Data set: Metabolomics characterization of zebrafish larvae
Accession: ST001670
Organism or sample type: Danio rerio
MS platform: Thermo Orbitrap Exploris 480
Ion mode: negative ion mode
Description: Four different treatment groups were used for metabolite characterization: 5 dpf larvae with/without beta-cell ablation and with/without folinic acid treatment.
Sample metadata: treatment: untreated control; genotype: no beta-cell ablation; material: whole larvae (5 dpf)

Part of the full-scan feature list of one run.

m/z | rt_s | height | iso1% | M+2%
582.333 | 221 | 5.8e4 | - | -
577.290 | 221 | 5.6e4 | - | -
117.027 | 222 | 5.8e5 | - | -
450.299 | 222 | 7.1e4 | - | -
554.302 | 223 | 6.4e5 | 27 | -
524.278 | 223 | 5.4e5 | 31 | -
584.349 | 223 | 4.9e5 | 34 | 39
364.098 | 223 | 3.8e5 | - | -
860.500 | 223 | 2.2e5 | - | -
576.286 | 223 | 2.0e5 | - | -
822.578 | 223 | 1.6e5 | 59 | -
464.315 | 223 | 1.5e5 | - | -
559.315 | 223 | 1.3e5 | - | -
176.859 | 223 | 1.1e5 | - | -
782.477 | 223 | 8.5e4 | 51 | -
526.293 | 223 | 7.5e4 | - | -
373.307 | 223 | 6.5e4 | - | -
591.378 | 223 | 5.7e4 | - | -
565.362 | 224 | 2.0e5 | - | -
217.066 | 224 | 6.2e4 | - | -
94.925 | 226 | 2.7e5 | - | -
193.035 | 226 | 2.0e5 | - | -
118.016 | 226 | 7.6e4 | - | -
568.361 | 226 | 5.5e4 | - | -
202.066 | 226 | 5.4e4 | - | -
103.015 | 228 | 9.1e4 | - | -
661.054 | 228 | 6.4e4 | - | -
544.318 | 229 | 3.3e5 | 30 | 50
180.860 | 229 | 1.9e5 | - | -
554.345 | 229 | 1.5e5 | 26 | -
185.005 | 229 | 1.5e5 | - | -
540.331 | 229 | 1.4e5 | 37 | -
612.380 | 229 | 1.4e5 | - | -
588.362 | 229 | 7.2e4 | - | -
329.483 | 229 | 6.5e4 | - | -
590.257 | 229 | 6.3e4 | - | -
328.484 | 229 | 6.2e4 | - | -
176.039 | 229 | 5.7e4 | - | -
183.007 | 230 | 4.7e5 | - | -
117.056 | 230 | 2.6e5 | - | -
82.972 | 230 | 1.8e5 | - | -
243.028 | 230 | 1.6e5 | - | -
221.081 | 230 | 1.5e5 | - | -
572.349 | 230 | 8.8e4 | - | -
94.991 | 230 | 8.3e4 | - | -
462.989 | 230 | 7.3e4 | - | -
588.260 | 230 | 7.2e4 | - | -
838.005 | 230 | 7.1e4 | - | -
144.970 | 230 | 6.5e4 | - | -
99.926 | 230 | 6.4e4 | - | -
358.017 | 232 | 1.7e5 | - | -
72.943 | 232 | 1.7e5 | - | -
504.310 | 232 | 6.4e4 | - | -
87.973 | 232 | 5.8e4 | - | -
278.090 | 232 | 5.8e5 | - | -
233.030 | 232 | 5.6e5 | 9 | -
134.865 | 232 | 5.5e5 | - | -
201.004 | 232 | 5.3e5 | - | -
193.035 | 232 | 5.3e5 | - | -
94.925 | 232 | 4.5e5 | - | -
210.932 | 232 | 4.5e5 | - | -
130.957 | 232 | 4.2e5 | - | -
80.975 | 232 | 3.6e5 | - | -
94.981 | 232 | 3.6e5 | - | -
241.030 | 232 | 3.3e5 | - | -
190.054 | 232 | 2.5e5 | - | -
286.912 | 232 | 2.4e5 | - | -
136.863 | 232 | 2.3e5 | - | -
236.981 | 232 | 2.2e5 | - | -
250.982 | 232 | 2.0e5 | - | -
254.045 | 232 | 2.0e5 | - | -
142.973 | 232 | 1.7e5 | - | -
234.063 | 232 | 1.6e5 | - | -
232.048 | 232 | 1.6e5 | - | -
70.946 | 232 | 1.6e5 | - | -
528.286 | 232 | 1.5e5 | 31 | -
659.057 | 232 | 1.5e5 | 38 | -
586.366 | 232 | 1.5e5 | 32 | -
328.045 | 232 | 1.4e5 | - | -
195.976 | 232 | 1.4e5 | - | -
95.014 | 232 | 1.4e5 | - | -
193.979 | 232 | 1.2e5 | - | -
314.066 | 232 | 1.2e5 | - | -
288.909 | 232 | 1.1e5 | - | -
277.060 | 232 | 1.1e5 | - | -
196.029 | 232 | 1.1e5 | - | -
498.263 | 232 | 1.1e5 | - | -
226.996 | 232 | 1.0e5 | - | -
241.012 | 232 | 9.4e4 | - | -
215.033 | 232 | 9.4e4 | - | -
177.023 | 232 | 8.9e4 | - | -
516.286 | 232 | 8.9e4 | - | -
157.014 | 232 | 8.8e4 | - | -
209.934 | 232 | 8.6e4 | - | -
153.004 | 232 | 8.5e4 | - | -
274.023 | 232 | 7.8e4 | - | -
197.973 | 232 | 7.4e4 | - | -
238.979 | 232 | 7.1e4 | - | -
371.105 | 232 | 6.9e4 | - | -
223.074 | 232 | 6.4e4 | - | -
